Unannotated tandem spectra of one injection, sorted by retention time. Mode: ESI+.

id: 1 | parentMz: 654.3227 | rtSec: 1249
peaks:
moz = 638.3367, intensity = 16
moz = 637.3004, intensity = 58
moz = 635.4349, intensity = 13
moz = 319.2266, intensity = 35
moz = 317.2098, intensity = 32
moz = 302.2200, intensity = 20
moz = 301.2131, intensity = 100
moz = 273.2213, intensity = 52
moz = 255.2069, intensity = 27
moz = 127.1122, intensity = 30

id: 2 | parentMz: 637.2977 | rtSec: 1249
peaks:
moz = 637.3048, intensity = 100
moz = 621.4551, intensity = 19
moz = 582.2461, intensity = 24
moz = 581.2398, intensity = 70
moz = 525.1854, intensity = 15
moz = 393.0830, intensity = 7
moz = 303.2266, intensity = 11
moz = 301.2177, intensity = 35
moz = 283.1935, intensity = 8
moz = 127.1104, intensity = 7

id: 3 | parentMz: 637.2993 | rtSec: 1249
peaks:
moz = 637.3018, intensity = 100
moz = 621.4522, intensity = 9
moz = 582.2498, intensity = 25
moz = 581.2385, intensity = 79
moz = 525.1844, intensity = 9
moz = 393.0814, intensity = 6
moz = 319.2246, intensity = 7
moz = 301.2128, intensity = 31
moz = 273.2219, intensity = 8
moz = 245.1490, intensity = 8

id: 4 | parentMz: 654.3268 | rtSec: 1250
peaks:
moz = 638.3067, intensity = 37
moz = 637.3047, intensity = 100
moz = 581.2437, intensity = 22
moz = 319.2261, intensity = 39
moz = 317.2116, intensity = 29
moz = 302.2173, intensity = 19
moz = 301.2155, intensity = 95
moz = 273.2185, intensity = 29
moz = 255.2142, intensity = 19
moz = 127.1119, intensity = 18

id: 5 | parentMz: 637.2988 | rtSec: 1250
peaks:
moz = 637.3056, intensity = 100
moz = 621.4373, intensity = 6
moz = 582.2450, intensity = 24
moz = 581.2420, intensity = 69
moz = 525.1720, intensity = 6
moz = 393.0816, intensity = 7
moz = 301.2148, intensity = 12
moz = 273.2197, intensity = 6
moz = 255.2102, intensity = 9
moz = 161.1378, intensity = 5

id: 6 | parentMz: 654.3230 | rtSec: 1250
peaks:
moz = 638.3054, intensity = 39
moz = 637.3019, intensity = 100
moz = 581.2349, intensity = 19
moz = 319.2265, intensity = 15
moz = 317.2132, intensity = 22
moz = 301.2164, intensity = 57
moz = 274.2219, intensity = 11
moz = 273.2173, intensity = 19
moz = 255.2147, intensity = 10
moz = 127.1103, intensity = 16

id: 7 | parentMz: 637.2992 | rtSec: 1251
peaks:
moz = 637.3052, intensity = 100
moz = 583.2527, intensity = 7
moz = 582.2507, intensity = 20
moz = 581.2440, intensity = 68
moz = 525.1678, intensity = 8
moz = 393.0795, intensity = 7
moz = 302.2201, intensity = 5
moz = 301.2141, intensity = 11
moz = 273.2305, intensity = 8
moz = 255.2140, intensity = 12

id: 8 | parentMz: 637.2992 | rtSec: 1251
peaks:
moz = 637.3033, intensity = 100
moz = 621.4393, intensity = 5
moz = 582.2439, intensity = 23
moz = 581.2458, intensity = 62
moz = 525.1823, intensity = 8
moz = 393.0834, intensity = 6
moz = 302.2156, intensity = 4
moz = 301.2176, intensity = 17
moz = 273.2200, intensity = 4
moz = 255.2123, intensity = 8

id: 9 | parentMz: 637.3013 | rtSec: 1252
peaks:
moz = 637.3037, intensity = 100
moz = 583.2463, intensity = 6
moz = 582.2470, intensity = 29
moz = 581.2399, intensity = 75
moz = 525.1757, intensity = 8
moz = 319.2303, intensity = 6
moz = 301.2123, intensity = 23
moz = 299.2005, intensity = 5
moz = 273.2237, intensity = 9
moz = 255.2075, intensity = 9

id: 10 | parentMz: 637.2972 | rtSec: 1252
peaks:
moz = 637.3058, intensity = 100
moz = 621.4449, intensity = 5
moz = 582.2474, intensity = 25
moz = 581.2416, intensity = 66
moz = 525.1694, intensity = 8
moz = 393.0804, intensity = 6
moz = 302.2325, intensity = 6
moz = 301.2154, intensity = 17
moz = 283.2016, intensity = 6
moz = 273.2215, intensity = 5

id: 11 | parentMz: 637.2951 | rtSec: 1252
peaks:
moz = 637.3042, intensity = 100
moz = 582.2444, intensity = 21
moz = 581.2426, intensity = 55
moz = 525.1796, intensity = 7
moz = 393.0920, intensity = 6
moz = 319.2326, intensity = 5
moz = 302.2139, intensity = 5
moz = 301.2155, intensity = 21
moz = 273.2225, intensity = 6
moz = 255.2090, intensity = 9

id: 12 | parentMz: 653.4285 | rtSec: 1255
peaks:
moz = 638.3298, intensity = 30
moz = 637.3043, intensity = 81
moz = 635.4174, intensity = 22
moz = 319.2228, intensity = 32
moz = 317.2078, intensity = 65
moz = 302.2211, intensity = 21
moz = 301.2174, intensity = 100
moz = 273.2202, intensity = 40
moz = 255.2074, intensity = 25
moz = 127.1097, intensity = 49

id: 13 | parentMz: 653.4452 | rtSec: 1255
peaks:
moz = 638.3046, intensity = 18
moz = 637.3131, intensity = 26
moz = 319.2194, intensity = 39
moz = 317.2093, intensity = 63
moz = 302.2249, intensity = 21
moz = 301.2166, intensity = 100
moz = 274.2232, intensity = 21
moz = 273.2184, intensity = 34
moz = 255.2104, intensity = 24
moz = 127.1122, intensity = 26

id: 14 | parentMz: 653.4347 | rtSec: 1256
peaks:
moz = 637.3010, intensity = 21
moz = 636.4301, intensity = 9
moz = 319.2250, intensity = 36
moz = 317.2098, intensity = 37
moz = 302.2202, intensity = 20
moz = 301.2148, intensity = 100
moz = 283.2077, intensity = 21
moz = 273.2204, intensity = 35
moz = 255.2088, intensity = 17
moz = 127.1121, intensity = 25

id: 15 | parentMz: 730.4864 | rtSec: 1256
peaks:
moz = 320.2290, intensity = 13
moz = 319.2247, intensity = 54
moz = 317.2093, intensity = 17
moz = 302.2168, intensity = 26
moz = 301.2127, intensity = 100
moz = 283.2057, intensity = 13
moz = 274.2272, intensity = 10
moz = 273.2168, intensity = 23
moz = 189.0932, intensity = 8
moz = 127.1097, intensity = 10

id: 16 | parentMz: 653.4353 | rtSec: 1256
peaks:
moz = 637.3122, intensity = 16
moz = 319.2272, intensity = 30
moz = 317.2104, intensity = 46
moz = 302.2249, intensity = 24
moz = 301.2165, intensity = 100
moz = 291.2294, intensity = 19
moz = 273.2195, intensity = 49
moz = 255.2078, intensity = 26
moz = 193.1174, intensity = 16
moz = 127.1121, intensity = 21

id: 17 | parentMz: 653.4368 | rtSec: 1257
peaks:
moz = 319.2267, intensity = 35
moz = 318.2128, intensity = 12
moz = 317.2094, intensity = 51
moz = 302.2188, intensity = 28
moz = 301.2152, intensity = 100
moz = 283.2199, intensity = 14
moz = 273.2180, intensity = 39
moz = 255.2118, intensity = 22
moz = 145.1015, intensity = 11
moz = 127.1116, intensity = 21

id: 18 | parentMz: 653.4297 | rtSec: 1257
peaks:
moz = 637.3101, intensity = 13
moz = 635.4279, intensity = 8
moz = 319.2217, intensity = 34
moz = 317.2099, intensity = 32
moz = 302.2220, intensity = 24
moz = 301.2141, intensity = 100
moz = 283.2047, intensity = 15
moz = 273.2184, intensity = 41
moz = 255.2102, intensity = 20
moz = 127.1127, intensity = 31

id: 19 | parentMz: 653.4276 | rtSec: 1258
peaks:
moz = 637.3203, intensity = 9
moz = 319.2305, intensity = 21
moz = 317.2105, intensity = 34
moz = 302.2184, intensity = 17
moz = 301.2138, intensity = 100
moz = 291.2285, intensity = 10
moz = 273.2227, intensity = 25
moz = 255.2074, intensity = 19
moz = 193.1253, intensity = 10
moz = 127.1143, intensity = 13

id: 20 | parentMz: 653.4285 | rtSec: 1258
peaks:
moz = 637.2949, intensity = 11
moz = 319.2241, intensity = 29
moz = 317.2090, intensity = 35
moz = 302.2182, intensity = 13
moz = 301.2150, intensity = 100
moz = 274.2254, intensity = 11
moz = 273.2194, intensity = 39
moz = 255.2102, intensity = 19
moz = 193.1186, intensity = 12
moz = 127.1130, intensity = 21

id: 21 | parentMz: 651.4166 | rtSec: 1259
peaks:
moz = 635.4435, intensity = 11
moz = 319.2256, intensity = 20
moz = 317.2071, intensity = 47
moz = 315.1961, intensity = 12
moz = 302.2242, intensity = 17
moz = 301.2136, intensity = 100
moz = 299.2020, intensity = 10
moz = 273.2220, intensity = 29
moz = 255.2134, intensity = 23
moz = 127.1154, intensity = 31

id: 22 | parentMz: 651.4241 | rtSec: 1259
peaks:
moz = 635.4159, intensity = 15
moz = 319.2268, intensity = 20
moz = 317.2090, intensity = 40
moz = 315.1929, intensity = 15
moz = 302.2179, intensity = 16
moz = 301.2128, intensity = 100
moz = 283.2063, intensity = 20
moz = 273.2204, intensity = 51
moz = 255.2130, intensity = 35
moz = 127.1115, intensity = 23

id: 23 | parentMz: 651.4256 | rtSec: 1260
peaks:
moz = 635.4258, intensity = 42
moz = 319.2240, intensity = 37
moz = 317.2112, intensity = 51
moz = 315.1908, intensity = 25
moz = 302.2163, intensity = 25
moz = 301.2173, intensity = 100
moz = 283.2141, intensity = 14
moz = 273.2202, intensity = 55
moz = 255.2090, intensity = 23
moz = 127.1138, intensity = 32

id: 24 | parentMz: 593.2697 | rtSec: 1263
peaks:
moz = 593.2738, intensity = 100
moz = 591.2672, intensity = 14
moz = 519.2905, intensity = 2
moz = 191.1586, intensity = 3
moz = 180.1311, intensity = 3

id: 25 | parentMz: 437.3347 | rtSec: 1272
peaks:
moz = 437.3400, intensity = 8
moz = 301.2539, intensity = 7
moz = 283.2508, intensity = 7
moz = 233.1822, intensity = 19
moz = 173.2191, intensity = 8
moz = 150.0996, intensity = 15
moz = 149.0959, intensity = 100
moz = 137.1468, intensity = 8
moz = 95.0849, intensity = 6
moz = 81.0752, intensity = 6

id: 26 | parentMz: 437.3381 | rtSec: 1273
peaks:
moz = 301.2408, intensity = 5
moz = 233.1857, intensity = 10
moz = 218.1656, intensity = 4
moz = 217.1582, intensity = 6
moz = 206.1742, intensity = 4
moz = 163.1138, intensity = 4
moz = 150.0983, intensity = 15
moz = 149.0953, intensity = 100
moz = 135.0798, intensity = 4
moz = 119.0871, intensity = 6

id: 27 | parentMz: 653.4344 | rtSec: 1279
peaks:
moz = 335.2342, intensity = 11
moz = 319.2256, intensity = 34
moz = 317.2162, intensity = 25
moz = 302.2178, intensity = 32
moz = 301.2169, intensity = 100
moz = 283.2047, intensity = 12
moz = 273.2187, intensity = 42
moz = 271.2128, intensity = 11
moz = 255.2083, intensity = 20
moz = 127.1116, intensity = 18

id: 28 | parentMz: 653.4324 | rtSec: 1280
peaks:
moz = 319.2260, intensity = 21
moz = 317.2127, intensity = 41
moz = 302.2156, intensity = 20
moz = 301.2171, intensity = 100
moz = 273.2212, intensity = 39
moz = 271.1988, intensity = 10
moz = 255.2110, intensity = 28
moz = 193.1215, intensity = 10
moz = 127.1134, intensity = 19
moz = 95.0825, intensity = 10

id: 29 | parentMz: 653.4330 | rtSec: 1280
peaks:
moz = 319.2278, intensity = 32
moz = 317.2103, intensity = 34
moz = 302.2144, intensity = 15
moz = 301.2162, intensity = 100
moz = 291.2274, intensity = 12
moz = 283.2066, intensity = 13
moz = 273.2178, intensity = 34
moz = 255.2184, intensity = 21
moz = 193.1225, intensity = 11
moz = 127.1134, intensity = 24

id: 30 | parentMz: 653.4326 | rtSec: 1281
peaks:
moz = 319.2293, intensity = 36
moz = 318.2067, intensity = 12
moz = 317.2131, intensity = 24
moz = 302.2175, intensity = 22
moz = 301.2150, intensity = 100
moz = 299.2034, intensity = 8
moz = 283.2026, intensity = 12
moz = 273.2231, intensity = 32
moz = 255.2113, intensity = 25
moz = 127.1116, intensity = 28

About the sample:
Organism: Eremophila obliquisepala
Instrument: micrOTOF-Q II
Sample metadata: setting: eremean; material: leaf extract; phylogenetic clade: h12
Project: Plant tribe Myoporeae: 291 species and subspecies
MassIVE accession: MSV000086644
